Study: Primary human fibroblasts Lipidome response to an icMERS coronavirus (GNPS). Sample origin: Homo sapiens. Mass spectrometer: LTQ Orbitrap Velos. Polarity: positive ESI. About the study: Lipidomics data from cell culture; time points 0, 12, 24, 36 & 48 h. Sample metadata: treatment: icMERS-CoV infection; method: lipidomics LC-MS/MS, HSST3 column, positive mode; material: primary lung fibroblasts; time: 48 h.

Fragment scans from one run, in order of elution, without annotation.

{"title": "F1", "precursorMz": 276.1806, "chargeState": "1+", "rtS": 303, "ions": [[258.148, 10000], [213.112, 3802], [111.080, 3077], [241.105, 2983], [171.101, 2783], [113.060, 2430], [258.113, 2138], [258.184, 2134], [97.064, 1969], [132.101, 1856], [181.087, 1682], [126.091, 1672], [177.054, 1654], [141.925, 1393], [154.970, 1362]]}

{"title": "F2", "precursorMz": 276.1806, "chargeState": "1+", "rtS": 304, "ions": [[259.161, 10000], [241.062, 2625], [258.229, 2542], [171.211, 1005], [230.273, 663], [213.086, 454], [218.272, 414], [131.105, 381], [216.166, 365], [115.155, 338], [199.167, 334], [101.131, 284], [109.118, 282], [111.125, 274], [99.051, 257], [248.199, 234], [234.133, 225], [157.148, 202]]}

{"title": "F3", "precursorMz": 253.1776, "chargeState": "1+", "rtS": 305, "ions": [[151.072, 10000], [183.098, 7388], [253.177, 2898], [221.150, 513], [235.132, 471], [195.101, 470], [113.059, 457], [235.168, 449], [123.080, 326], [171.099, 305], [139.072, 285], [193.122, 257], [217.158, 220], [125.096, 204]]}

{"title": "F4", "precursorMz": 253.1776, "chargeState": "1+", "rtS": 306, "ions": [[183.099, 10000], [235.161, 9312], [221.147, 2147], [195.123, 909], [151.075, 824], [217.153, 806], [193.119, 773], [207.083, 637], [123.071, 540], [211.190, 370], [175.122, 337], [189.168, 314], [225.169, 248], [179.168, 238], [197.125, 229], [113.080, 217]]}

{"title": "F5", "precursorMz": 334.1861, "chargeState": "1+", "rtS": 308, "ions": [[317.168, 10000], [316.271, 5073], [299.236, 2639], [334.191, 2242], [169.182, 1782], [115.158, 1780], [112.996, 1738], [101.031, 1649], [171.032, 1538], [167.045, 1495], [148.967, 1489], [204.152, 1266], [97.062, 1265], [123.120, 1168], [109.133, 1152], [99.137, 1083], [302.215, 947], [111.025, 865], [271.129, 848], [155.111, 837], [127.074, 779], [157.049, 740], [274.190, 725], [131.032, 662], [267.197, 611], [243.041, 598], [153.119, 573], [319.245, 510], [141.074, 490], [125.049, 483], [229.108, 473], [183.122, 469], [288.305, 460], [257.173, 456], [289.132, 449], [129.066, 426]]}

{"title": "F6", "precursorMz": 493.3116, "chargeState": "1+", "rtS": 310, "ions": [[435.372, 10000], [475.457, 8223], [250.140, 4622], [419.375, 4492], [433.316, 4490], [461.329, 4163], [266.184, 3123], [417.256, 2935], [405.311, 2654], [476.373, 2102], [457.239, 1593], [285.178, 1461], [379.261, 1415], [227.271, 1410], [251.238, 1410], [313.188, 1388], [245.072, 1368], [363.264, 1356], [345.277, 1282], [391.377, 1034], [399.379, 1033], [361.246, 1027], [287.174, 1025], [385.276, 977], [271.249, 957], [449.295, 952], [403.353, 945], [484.870, 914], [293.156, 894], [265.280, 829], [431.412, 815], [185.132, 786], [325.216, 743], [415.295, 724], [447.424, 714], [434.193, 707]]}

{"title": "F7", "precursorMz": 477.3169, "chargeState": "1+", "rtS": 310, "ions": [[102.128, 10000], [123.041, 6748], [255.120, 6475], [137.057, 5288], [195.099, 4844], [181.083, 4148], [197.078, 3274], [271.151, 3220], [253.140, 2781], [151.072, 2169], [263.162, 2156], [269.135, 2135], [211.094, 2018], [163.072, 1934], [183.062, 1931], [239.125, 1898], [177.088, 1884], [329.156, 1832], [197.115, 1815], [271.109, 1808], [139.073, 1599], [213.109, 1517], [269.169, 1509], [313.162, 1458], [123.080, 1199], [255.156, 1177], [102.091, 1169], [285.167, 1149], [311.185, 1090], [345.189, 1078], [207.098, 1052], [295.186, 929], [211.130, 903], [237.109, 868], [253.100, 844], [209.115, 838]]}

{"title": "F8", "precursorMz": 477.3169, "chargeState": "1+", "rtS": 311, "ions": [[459.349, 10000], [460.283, 9141], [419.331, 6426], [403.345, 5850], [401.301, 5596], [445.348, 5386], [255.095, 3936], [383.332, 3577], [329.240, 3206], [197.175, 3037], [345.107, 3035], [271.161, 3018], [269.208, 2937], [443.348, 2495], [285.204, 2461], [417.282, 2385], [251.101, 2380], [367.303, 1982], [211.109, 1953], [385.306, 1818], [377.340, 1655], [343.362, 1532], [327.223, 1489], [213.127, 1473], [365.311, 1469], [325.267, 1439], [450.462, 1384], [441.195, 1377], [225.145, 1350], [442.267, 1338], [253.046, 1276], [389.365, 1232], [431.255, 1205], [333.408, 1193], [402.333, 1179], [229.197, 1149]]}

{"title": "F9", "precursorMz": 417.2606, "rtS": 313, "ions": [[399.277, 10000], [329.207, 7158], [400.306, 4556], [385.258, 3047], [255.192, 2798], [359.183, 2451], [381.330, 2205], [197.134, 2004], [269.132, 1848], [195.159, 1798], [382.340, 1514], [211.072, 1493], [343.277, 1486], [216.159, 1423], [285.207, 1298], [373.428, 1157], [123.080, 1120], [398.287, 1117], [357.263, 1041], [181.062, 956], [139.103, 893], [202.129, 867], [227.233, 865], [243.096, 843], [297.237, 790], [271.191, 779], [383.351, 767], [327.132, 712], [287.171, 709], [354.321, 674], [371.326, 671], [356.258, 604], [213.109, 602], [281.318, 591], [315.224, 586], [311.250, 584]]}

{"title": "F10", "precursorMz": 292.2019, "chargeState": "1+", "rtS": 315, "ions": [[274.257, 10000], [275.215, 7785], [209.193, 5236], [221.249, 3553], [222.135, 3326], [232.239, 2092], [131.097, 1743], [218.255, 1154], [260.078, 985], [257.184, 916], [256.296, 871], [233.131, 850], [246.214, 806], [180.095, 548], [192.156, 536], [248.266, 525], [205.198, 485], [208.256, 405], [115.103, 401], [188.138, 393], [213.202, 390], [264.275, 390], [250.302, 360], [175.130, 353], [241.271, 336], [247.175, 330], [169.194, 325], [197.162, 323], [191.034, 319], [243.222, 312], [73.097, 311], [276.039, 303], [143.102, 297], [236.295, 295], [101.072, 286], [200.199, 280]]}

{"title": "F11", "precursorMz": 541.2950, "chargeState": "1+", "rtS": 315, "ions": [[195.098, 10000], [239.124, 6729], [163.072, 6338], [271.150, 1329], [207.098, 1220], [165.088, 1161], [151.072, 917], [209.114, 602], [283.150, 491], [177.088, 491], [241.140, 463], [315.176, 427], [541.295, 367], [227.124, 215]]}

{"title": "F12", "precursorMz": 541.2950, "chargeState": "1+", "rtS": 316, "ions": [[509.322, 10000], [315.142, 2263], [239.088, 1472], [271.133, 1383], [477.255, 634], [195.040, 500], [524.192, 427], [523.340, 419], [163.088, 284], [481.373, 280], [359.226, 277], [283.149, 255], [510.130, 239], [508.259, 239]]}

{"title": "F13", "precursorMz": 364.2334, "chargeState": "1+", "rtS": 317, "ions": [[346.206, 10000], [99.044, 9236], [113.059, 8372], [292.200, 6937], [97.065, 6573], [101.059, 4561], [123.080, 3092], [149.022, 2518], [138.091, 2301], [115.074, 2120], [304.228, 2101], [109.065, 1977], [109.101, 1970], [141.091, 1899], [137.095, 1898], [321.312, 1863], [152.068, 1798], [350.072, 1793], [196.958, 1747], [124.080, 1590], [263.847, 1577], [209.808, 1574], [144.847, 1539], [121.156, 1479], [125.092, 1473]]}

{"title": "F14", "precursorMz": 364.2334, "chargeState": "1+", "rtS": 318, "ions": [[346.304, 10000], [347.295, 6729], [329.221, 2708], [99.133, 2654], [292.245, 2025], [248.202, 1858], [113.138, 1764], [171.188, 1493], [332.306, 1388], [301.129, 1270], [123.116, 1233], [247.218, 1201], [319.322, 1127], [97.079, 1010], [322.349, 987], [304.351, 869], [336.393, 792], [307.256, 692], [141.097, 686], [229.272, 616], [305.249, 600], [287.089, 557], [115.061, 546], [279.298, 531], [276.343, 520], [136.999, 510], [313.281, 496], [127.155, 494], [320.293, 484], [271.301, 467], [195.208, 463], [189.126, 458], [306.329, 450], [277.254, 448], [203.196, 437], [275.302, 413]]}

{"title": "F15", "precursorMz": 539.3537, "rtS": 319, "ions": [[301.058, 10000], [300.061, 9609], [302.058, 9380], [149.044, 9312], [418.034, 7153], [299.061, 5288], [283.048, 4971], [282.051, 4861], [284.049, 3989], [151.041, 3904], [123.080, 3794], [150.043, 3357], [281.051, 3340], [346.972, 3123], [347.972, 3101], [417.034, 2864], [167.055, 2805], [181.122, 2489], [97.065, 2072], [361.026, 1783], [99.044, 1671], [362.026, 1543], [223.065, 1460], [345.977, 1245], [181.083, 1234], [416.037, 1228], [123.041, 1138], [360.029, 1052], [293.131, 1039], [222.083, 974], [209.079, 964], [351.177, 944], [195.099, 913], [215.127, 880], [225.045, 860], [295.151, 843]]}

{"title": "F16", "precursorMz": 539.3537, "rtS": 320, "ions": [[522.227, 10000], [463.316, 6216], [445.230, 3423], [506.187, 3423], [481.355, 2957], [521.395, 2532], [215.113, 2512], [283.162, 978], [181.092, 959], [479.322, 834], [282.053, 574], [507.290, 572], [427.305, 545], [504.997, 453], [429.502, 390], [409.332, 386], [284.130, 380], [281.192, 318], [273.243, 317], [365.306, 291], [465.354, 278], [295.206, 275], [293.124, 272], [423.366, 255], [393.331, 248], [451.343, 243], [480.300, 241], [309.250, 235], [495.264, 225], [156.990, 221], [351.289, 213], [407.279, 202], [159.193, 201]]}

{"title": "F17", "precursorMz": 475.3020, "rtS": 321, "ions": [[123.041, 10000], [255.119, 8018], [197.078, 7533], [387.205, 7226], [195.098, 6938], [211.093, 6402], [269.135, 5795], [181.083, 5662], [137.057, 5096], [253.138, 4194], [271.114, 4079], [102.091, 3310], [139.072, 3009], [313.160, 2883], [197.114, 2870], [97.065, 2722], [327.177, 2413], [401.209, 2064], [283.149, 2021], [179.104, 1943], [255.159, 1887], [329.157, 1851], [239.123, 1811], [295.151, 1738], [123.080, 1728], [182.190, 1703], [237.143, 1575], [213.107, 1468], [237.107, 1407], [285.132, 1390], [140.143, 1387], [106.894, 1360], [113.059, 1299], [283.929, 1281], [198.009, 1270], [400.488, 1224]]}

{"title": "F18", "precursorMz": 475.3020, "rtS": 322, "ions": [[457.364, 10000], [387.316, 8066], [458.349, 4910], [417.239, 4814], [443.283, 4675], [401.258, 4558], [197.170, 3289], [271.189, 3262], [415.242, 2939], [269.201, 2820], [327.204, 2264], [440.297, 2235], [343.249, 2090], [267.172, 1980], [441.448, 1793], [399.220, 1678], [285.236, 1621], [456.265, 1602], [313.238, 1586], [325.171, 1564], [181.096, 1479], [429.247, 1459], [255.166, 1427], [139.163, 1277], [253.105, 1237], [211.143, 1230], [305.268, 1217], [227.102, 1204], [311.215, 1187], [195.152, 1180], [335.285, 1171], [329.251, 1165], [345.290, 1143], [381.300, 1057], [212.909, 1047], [137.068, 991]]}

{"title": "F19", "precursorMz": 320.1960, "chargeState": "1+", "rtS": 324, "ions": [[302.231, 10000], [303.171, 7127], [237.151, 4597], [195.135, 1860], [246.211, 1695], [285.111, 1515], [284.241, 1366], [288.200, 1316], [157.093, 985], [227.183, 956], [260.221, 870], [301.242, 855], [118.132, 831], [219.269, 762], [99.065, 724], [275.279, 719], [185.165, 701], [259.292, 664], [243.134, 641], [235.221, 604], [258.145, 577], [245.223, 571], [143.158, 565], [123.073, 559], [115.075, 533], [113.123, 520], [127.099, 477], [203.106, 462], [125.140, 450], [181.161, 445], [141.139, 440], [274.277, 422], [207.152, 412], [262.284, 407], [229.185, 392], [292.310, 387]]}

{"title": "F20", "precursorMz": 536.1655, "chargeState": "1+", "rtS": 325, "ions": [[299.061, 10000], [281.050, 5718], [149.044, 4907], [415.035, 4561], [344.975, 2028], [359.028, 1559], [167.055, 1541], [221.084, 1006], [341.017, 903], [223.063, 895], [239.094, 661], [326.965, 382], [225.042, 367], [309.202, 301], [503.104, 237], [355.068, 237], [147.065, 228]]}

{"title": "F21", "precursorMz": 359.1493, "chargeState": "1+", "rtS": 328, "ions": [[251.113, 10000], [267.049, 5215], [341.151, 3948], [249.080, 3669], [127.042, 2588], [145.021, 1650], [91.054, 1570], [231.055, 840], [97.047, 835], [219.040, 792], [342.239, 496], [201.075, 415], [283.182, 402], [105.006, 392], [128.974, 284], [195.053, 272], [109.033, 242], [189.039, 217], [327.250, 213]]}

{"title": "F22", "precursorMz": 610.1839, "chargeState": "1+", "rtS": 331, "ions": [[355.068, 10000], [285.009, 2856], [221.083, 2391], [299.061, 2262], [239.094, 1573], [149.044, 1475], [281.050, 1257], [400.983, 1060], [415.035, 905], [418.994, 737], [344.974, 508], [167.055, 504], [266.998, 305], [225.042, 224], [489.054, 221], [373.079, 201]]}

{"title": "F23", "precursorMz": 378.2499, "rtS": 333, "ions": [[360.227, 10000], [292.201, 4937], [303.200, 399], [332.234, 345], [113.060, 342], [101.059, 261]]}

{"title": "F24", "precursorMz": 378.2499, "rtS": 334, "ions": [[360.289, 10000], [292.202, 9768], [361.184, 6499], [99.038, 1383], [123.038, 1304], [346.245, 1201], [113.077, 1102], [111.014, 1102], [97.067, 1100], [343.260, 1046], [157.086, 1006], [303.257, 1004], [248.107, 859], [359.424, 772], [115.062, 697], [294.140, 659], [318.300, 624], [320.217, 565], [334.200, 526], [171.176, 509], [125.076, 487], [141.170, 473], [315.210, 441], [342.179, 436], [231.187, 384], [285.203, 383], [151.143, 368], [262.190, 368], [332.303, 364], [279.260, 342], [302.189, 330], [295.159, 327], [261.168, 316], [135.174, 313], [304.259, 310], [247.245, 307]]}

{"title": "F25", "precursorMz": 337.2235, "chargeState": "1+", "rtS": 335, "ions": [[320.262, 10000], [319.257, 5371], [292.266, 3767], [305.309, 1783], [277.255, 1022], [279.254, 920], [301.229, 662], [291.203, 485], [249.207, 440], [309.366, 438], [123.129, 396], [193.136, 392], [261.205, 348], [265.260, 341], [253.297, 304], [223.126, 284], [179.129, 266], [293.228, 259], [295.292, 242], [237.247, 237], [209.185, 222], [263.210, 213], [137.151, 204]]}

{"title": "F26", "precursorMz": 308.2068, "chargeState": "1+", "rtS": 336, "ions": [[290.152, 10000], [291.138, 9263], [250.196, 1125], [276.228, 1000], [291.806, 914], [101.035, 822], [248.185, 795], [164.172, 752], [280.109, 723], [180.167, 692], [220.238, 645], [204.215, 548], [273.220, 513], [272.211, 477], [139.156, 378], [182.212, 360], [168.797, 354], [152.142, 306], [154.007, 298], [235.912, 294], [166.154, 282], [214.226, 271], [252.008, 267], [225.896, 266], [138.055, 248], [233.119, 231], [249.097, 215], [195.180, 206], [199.118, 202]]}

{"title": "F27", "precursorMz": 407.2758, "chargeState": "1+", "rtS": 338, "ions": [[389.235, 10000], [305.179, 6807], [304.167, 5527], [347.199, 3960], [390.219, 3389], [349.258, 2410], [375.189, 2386], [334.224, 2286], [372.284, 1732], [320.289, 1338], [307.219, 1125], [388.359, 968], [371.271, 934], [361.219, 911], [362.236, 823], [329.133, 810], [333.256, 779], [293.179, 667], [123.025, 599], [335.213, 559], [348.218, 541], [331.347, 540], [237.165, 530], [376.247, 515], [322.233, 506], [277.244, 492], [269.214, 477], [363.201, 470], [267.292, 449], [319.107, 434], [221.152, 422], [209.135, 413], [235.120, 411], [344.129, 409], [391.287, 405], [323.244, 393]]}

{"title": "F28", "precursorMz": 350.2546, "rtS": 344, "ions": [[332.226, 10000], [292.230, 8486], [333.189, 4375], [318.271, 2307], [315.282, 2009], [290.242, 1508], [250.251, 1182], [287.216, 923], [266.301, 900], [220.202, 854], [234.229, 748], [293.287, 575], [123.103, 561], [304.300, 554], [278.186, 539], [291.285, 537], [173.219, 511], [322.349, 502], [276.314, 499], [308.368, 479], [213.256, 478], [111.133, 466], [243.018, 436], [205.231, 430], [248.057, 427], [149.086, 424], [204.262, 423], [165.164, 411], [97.095, 409], [115.140, 386], [169.194, 380], [275.189, 371], [180.149, 366], [155.085, 356], [124.090, 356], [101.057, 350]]}

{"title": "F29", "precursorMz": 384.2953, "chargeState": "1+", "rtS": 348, "ions": [[367.280, 10000], [366.297, 5376], [352.345, 1775], [296.303, 1327], [339.328, 1267], [349.321, 1189], [324.381, 1098], [284.267, 729], [230.184, 723], [310.309, 669], [342.238, 625], [119.054, 607], [369.298, 556], [268.253, 525], [270.151, 511], [199.233, 480], [123.101, 475], [309.266, 467], [269.338, 449], [321.276, 447], [267.188, 420], [325.275, 416], [368.166, 406], [314.308, 393], [225.207, 382], [254.248, 379], [356.360, 367], [348.352, 366], [120.098, 355], [341.287, 347], [294.265, 342], [241.294, 333], [193.115, 329], [229.191, 324], [295.333, 323], [255.270, 313]]}

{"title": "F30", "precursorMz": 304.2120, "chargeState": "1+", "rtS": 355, "ions": [[287.235, 10000], [286.234, 8325], [211.149, 7354], [269.220, 2759], [234.232, 2023], [251.225, 1702], [268.315, 1400], [233.208, 1366], [258.299, 1356], [228.250, 1302], [125.161, 1013], [169.142, 993], [219.197, 950], [227.190, 938], [185.188, 859], [159.207, 809], [272.247, 683], [111.143, 658], [193.163, 529], [127.092, 523], [255.306, 500], [97.133, 468], [139.156, 442], [237.208, 420], [123.071, 418], [253.310, 411], [246.297, 395], [168.208, 387], [99.127, 386], [194.024, 379], [157.149, 353], [210.111, 346], [248.132, 345], [182.116, 338], [244.154, 322], [149.141, 308]]}

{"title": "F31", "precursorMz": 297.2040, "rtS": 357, "ions": [[196.045, 10000], [279.165, 3508], [265.147, 3337], [253.174, 2399], [102.089, 856], [195.137, 654], [261.176, 542], [196.827, 534], [251.219, 472], [236.980, 464], [239.186, 423], [227.175, 314], [297.205, 252], [233.163, 235]]}

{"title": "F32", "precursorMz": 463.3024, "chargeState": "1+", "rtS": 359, "ions": [[446.201, 10000], [445.251, 7783], [369.267, 4917], [405.308, 3657], [387.313, 2710], [463.306, 2401], [305.209, 1982], [403.228, 1732], [157.057, 1635], [376.424, 1166], [431.356, 1064], [353.362, 963], [327.064, 963], [386.425, 759], [428.405, 689], [418.334, 662], [417.387, 606], [427.361, 598], [99.097, 589], [404.674, 587], [447.195, 580], [123.095, 563], [137.026, 531], [389.337, 529], [343.353, 499], [331.310, 464], [181.107, 448], [215.203, 443], [295.243, 415], [375.316, 404], [372.375, 391], [255.293, 375], [335.278, 365], [333.303, 360], [419.302, 354], [374.343, 346]]}

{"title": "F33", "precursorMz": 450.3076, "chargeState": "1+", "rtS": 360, "ions": [[292.201, 10000], [392.279, 2581], [97.064, 2303], [99.044, 1649], [115.075, 1449], [113.059, 1210], [392.236, 1040], [101.059, 905], [123.080, 901], [102.127, 714], [164.106, 635], [387.246, 625], [391.279, 582], [95.084, 570], [152.070, 498], [432.268, 488], [99.080, 449], [111.080, 444], [308.216, 421], [307.212, 394], [109.063, 387], [108.044, 380], [208.855, 364], [243.054, 356], [123.059, 350], [289.184, 344], [188.243, 331], [116.067, 313], [102.089, 282]]}

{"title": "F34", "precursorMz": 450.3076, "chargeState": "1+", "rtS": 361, "ions": [[392.310, 10000], [432.347, 4807], [433.341, 2686], [418.149, 2034], [450.311, 1832], [441.901, 1587], [391.352, 1570], [415.338, 1101], [292.258, 880], [399.365, 846], [374.386, 804], [123.102, 785], [387.334, 753], [390.404, 750], [365.325, 748], [157.155, 659], [405.372, 651], [113.071, 628], [414.418, 568], [434.455, 567], [99.123, 509], [155.124, 445], [363.312, 433], [320.225, 378], [141.087, 374], [431.428, 360], [227.068, 356], [362.416, 313], [401.352, 298], [361.394, 274], [373.455, 273], [236.129, 267], [137.101, 261], [306.321, 259], [185.181, 257], [376.352, 243]]}

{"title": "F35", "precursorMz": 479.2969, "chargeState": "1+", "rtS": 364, "ions": [[392.303, 10000], [438.813, 7324], [447.305, 4797], [461.304, 4724], [421.318, 4277], [391.290, 2375], [415.365, 2271], [419.144, 2235], [306.756, 2070], [463.385, 1669], [350.871, 1451], [394.734, 1429], [462.217, 1266], [403.339, 1215], [292.223, 1082], [460.439, 1039], [449.404, 957], [328.817, 826], [433.313, 786], [265.166, 757], [429.818, 732], [443.322, 729], [349.242, 722], [253.267, 662], [420.253, 592], [375.400, 547], [405.268, 545], [444.350, 544], [448.461, 511], [325.270, 473], [291.190, 458], [259.126, 438], [321.182, 433], [402.419, 425], [252.184, 416], [273.177, 415]]}

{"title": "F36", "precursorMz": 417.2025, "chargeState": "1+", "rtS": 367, "ions": [[399.288, 10000], [315.148, 5059], [400.339, 4282], [372.247, 2264], [382.298, 2157], [359.371, 1943], [381.309, 1925], [357.261, 1744], [385.320, 1641], [313.348, 1556], [371.253, 1520], [329.233, 1512], [398.416, 1382], [265.183, 1163], [343.284, 945], [408.928, 785], [345.329, 781], [355.347, 771], [356.398, 758], [211.245, 755], [269.228, 745], [271.202, 723], [285.279, 721], [339.269, 706], [373.308, 676], [123.074, 652], [255.215, 627], [299.235, 615], [263.257, 607], [408.099, 586], [279.307, 583], [353.298, 551], [341.313, 537], [227.140, 530], [340.235, 522], [281.258, 518]]}

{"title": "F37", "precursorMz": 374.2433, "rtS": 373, "ions": [[357.226, 10000], [356.303, 6261], [291.261, 4648], [342.318, 2069], [339.327, 1622], [338.331, 1351], [300.273, 1268], [314.290, 1226], [318.275, 1178], [329.301, 960], [297.141, 945], [311.324, 935], [358.278, 828], [290.225, 725], [123.110, 578], [169.211, 563], [310.319, 562], [328.114, 561], [341.415, 548], [273.218, 534], [207.151, 530], [323.171, 513], [344.116, 512], [183.164, 497], [289.288, 494], [315.316, 451], [239.246, 440], [321.198, 432], [257.243, 422], [271.216, 387], [283.311, 382], [113.092, 382], [179.091, 342], [346.330, 339], [232.178, 329], [298.236, 329]]}

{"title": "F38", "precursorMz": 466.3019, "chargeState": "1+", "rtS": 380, "ions": [[449.242, 10000], [448.374, 9346], [408.329, 4861], [419.389, 2242], [410.159, 1692], [434.371, 1606], [392.376, 1593], [431.314, 1453], [406.272, 1237], [407.358, 1046], [393.372, 1030], [379.373, 1003], [405.461, 966], [403.339, 887], [420.381, 720], [390.455, 679], [378.351, 641], [123.092, 601], [447.312, 527], [421.276, 526], [430.362, 517], [381.182, 495], [293.366, 440], [334.335, 386], [389.440, 373], [278.166, 356], [269.220, 355], [409.207, 354], [336.364, 350], [183.209, 340], [457.660, 325], [157.086, 324], [410.930, 324], [436.312, 314], [276.229, 302], [404.378, 298]]}

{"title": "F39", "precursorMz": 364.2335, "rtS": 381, "ions": [[346.248, 10000], [292.201, 959], [280.165, 914], [140.143, 840]]}

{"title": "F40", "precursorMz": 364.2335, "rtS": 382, "ions": [[346.293, 10000], [88.105, 4666], [347.266, 1774], [292.286, 721], [280.241, 633], [248.162, 432], [304.271, 410], [332.237, 379], [329.331, 372], [306.340, 347], [123.062, 251], [301.100, 238], [305.252, 229], [319.336, 222], [318.282, 218], [277.316, 214], [157.136, 205]]}
